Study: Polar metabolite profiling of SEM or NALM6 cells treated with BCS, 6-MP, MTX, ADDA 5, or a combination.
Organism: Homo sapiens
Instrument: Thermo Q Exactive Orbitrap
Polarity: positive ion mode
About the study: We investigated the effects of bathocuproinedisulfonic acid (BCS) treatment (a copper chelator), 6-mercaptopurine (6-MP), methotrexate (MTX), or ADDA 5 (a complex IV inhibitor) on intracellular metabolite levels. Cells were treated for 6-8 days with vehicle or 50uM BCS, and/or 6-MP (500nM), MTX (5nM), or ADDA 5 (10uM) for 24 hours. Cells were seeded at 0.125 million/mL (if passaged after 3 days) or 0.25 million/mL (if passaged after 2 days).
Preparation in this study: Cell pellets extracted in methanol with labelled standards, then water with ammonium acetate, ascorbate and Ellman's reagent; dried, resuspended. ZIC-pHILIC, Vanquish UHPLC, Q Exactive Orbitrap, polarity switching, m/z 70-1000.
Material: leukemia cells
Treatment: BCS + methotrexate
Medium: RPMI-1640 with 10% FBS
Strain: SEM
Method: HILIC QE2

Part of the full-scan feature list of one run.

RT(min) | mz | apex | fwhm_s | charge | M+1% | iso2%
18.82 | 771.782 | 9.2e5 | 23 | - | - | -
18.82 | 731.751 | 7.8e5 | 22 | - | - | -
18.82 | 908.745 | 6.6e5 | 13 | - | - | -
18.82 | 758.818 | 6.5e5 | 19 | - | - | -
18.82 | 888.738 | 6.5e5 | 13 | 1 | 67 | -
18.82 | 976.665 | 6.2e5 | 23 | - | - | -
18.82 | 129.139 | 5.3e5 | 195 | - | - | -
18.82 | 804.728 | 5.1e5 | 14 | - | - | -
18.82 | 739.312 | 4.8e5 | 23 | - | - | -
18.82 | 837.719 | 4.6e5 | 17 | - | - | -
18.82 | 519.822 | 4.4e5 | 19 | - | - | -
18.82 | 655.329 | 4.2e5 | 22 | - | - | -
18.82 | 865.285 | 4.0e5 | 25 | - | - | -
18.82 | 981.738 | 3.7e5 | 29 | - | - | -
18.82 | 467.343 | 3.4e5 | 25 | 2 | 77 | -
18.82 | 923.684 | 3.3e5 | 20 | - | - | -
18.82 | 814.275 | 3.2e5 | 19 | - | - | -
18.82 | 544.797 | 3.1e5 | 22 | - | - | -
18.82 | 488.869 | 2.7e5 | 26 | - | - | -
18.82 | 898.258 | 2.5e5 | 16 | - | - | -
18.82 | 647.782 | 2.4e5 | 33 | - | - | -
18.82 | 590.856 | 2.3e5 | 17 | - | - | -
18.82 | 70.753 | 2.1e5 | 29 | - | - | -
18.82 | 100.752 | 1.8e5 | 20 | - | - | -
18.85 | 718.801 | 1.5e6 | 23 | - | - | -
18.85 | 435.855 | 1.4e6 | 23 | - | - | -
18.85 | 645.810 | 1.4e6 | 20 | - | - | -
18.85 | 292.876 | 1.2e6 | 36 | - | - | -
18.85 | 727.819 | 1.1e6 | 23 | - | - | -
18.85 | 234.908 | 1.1e6 | 16 | - | - | -
18.85 | 917.767 | 1.0e6 | 23 | - | - | -
18.85 | 853.792 | 9.4e5 | 26 | - | - | -
18.85 | 855.764 | 8.9e5 | 22 | 2 | 52 | -
18.85 | 340.860 | 8.3e5 | 29 | - | - | -
18.85 | 477.846 | 8.0e5 | 25 | - | - | -
18.85 | 398.840 | 7.6e5 | 32 | - | - | -
18.85 | 531.832 | 7.2e5 | 25 | - | - | -
18.85 | 128.914 | 6.5e5 | 25 | - | - | -
18.85 | 699.795 | 6.0e5 | 22 | 1 | 57 | -
18.85 | 422.884 | 5.8e5 | 20 | - | - | -
18.85 | 817.719 | 5.5e5 | 23 | - | - | -
18.85 | 248.931 | 4.8e5 | 19 | - | - | -
18.85 | 835.756 | 4.3e5 | 22 | - | - | -
18.85 | 73.196 | 3.9e5 | 13 | - | - | -
18.85 | 606.293 | 3.8e5 | 16 | - | - | -
18.85 | 542.322 | 3.8e5 | 17 | - | - | -
18.85 | 919.737 | 3.7e5 | 17 | - | - | -
18.85 | 500.330 | 3.5e5 | 23 | - | - | -
18.85 | 896.286 | 3.0e5 | 10 | - | - | -
18.85 | 594.831 | 2.9e5 | 28 | - | - | -
18.85 | 316.907 | 2.6e5 | 22 | - | - | -
18.85 | 740.814 | 2.5e5 | 19 | - | - | -
18.85 | 677.310 | 2.5e5 | 28 | - | - | -
18.85 | 509.348 | 2.3e5 | 14 | - | - | -
18.85 | 79.647 | 2.2e5 | 19 | - | - | -
18.85 | 77.640 | 1.6e5 | 29 | - | - | -
18.85 | 84.970 | 1.6e5 | 16 | - | - | -
18.87 | 707.810 | 1.5e6 | 28 | 1 | 24 | -
18.87 | 488.841 | 1.3e6 | 23 | - | - | -
18.87 | 833.784 | 1.3e6 | 20 | 1 | 19 | -
18.87 | 959.757 | 8.2e5 | 23 | 1 | 28 | -
18.87 | 593.806 | 8.2e5 | 25 | - | - | -
18.87 | 979.765 | 6.0e5 | 13 | - | - | -
18.87 | 824.765 | 5.9e5 | 22 | - | - | -
18.87 | 497.855 | 5.8e5 | 26 | - | - | -
18.87 | 528.854 | 5.8e5 | 17 | - | - | -
18.87 | 674.836 | 5.5e5 | 26 | - | - | -
18.87 | 877.745 | 5.3e5 | 10 | - | - | -
18.87 | 719.302 | 4.7e5 | 20 | - | - | -
18.87 | 356.913 | 4.6e5 | 28 | - | - | -
18.87 | 380.849 | 4.6e5 | 22 | - | - | -
18.87 | 697.320 | 4.3e5 | 19 | - | - | -
18.87 | 762.764 | 4.3e5 | 13 | - | - | -
18.87 | 930.728 | 4.2e5 | 10 | - | - | -
18.87 | 781.302 | 4.0e5 | 23 | - | - | -
18.87 | 358.918 | 3.9e5 | 23 | - | - | -
18.87 | 890.700 | 3.9e5 | 26 | - | - | -
18.87 | 613.339 | 3.4e5 | 12 | - | - | -
18.87 | 559.855 | 3.3e5 | 26 | - | - | -
18.87 | 728.321 | 2.9e5 | 12 | - | - | -
18.87 | 72.758 | 2.6e5 | 14 | - | - | -
18.87 | 77.643 | 2.5e5 | 13 | - | - | -
18.87 | 112.112 | 2.3e5 | 36 | - | - | -
18.87 | 750.802 | 2.1e5 | 19 | - | - | -
18.87 | 70.315 | 1.8e5 | 25 | - | - | -
18.87 | 80.085 | 1.7e5 | 25 | - | - | -
18.89 | 643.837 | 1.3e6 | 20 | - | - | -
18.89 | 950.738 | 1.3e6 | 26 | - | - | -
18.89 | 274.925 | 1.1e6 | 33 | - | - | -
18.89 | 769.810 | 1.1e6 | 22 | - | - | -
18.89 | 802.783 | 9.9e5 | 19 | - | - | -
18.89 | 778.828 | 9.2e5 | 26 | - | - | -
18.89 | 610.864 | 8.1e5 | 29 | - | - | -
18.89 | 340.903 | 7.6e5 | 33 | - | - | -
18.89 | 970.745 | 6.9e5 | 14 | - | - | -
18.89 | 571.850 | 6.6e5 | 29 | - | - | -
18.89 | 784.735 | 5.9e5 | 19 | - | - | -
18.89 | 946.792 | 5.2e5 | 23 | - | - | -
18.89 | 393.864 | 3.9e5 | 25 | - | - | -
18.89 | 527.886 | 3.1e5 | 19 | - | - | -
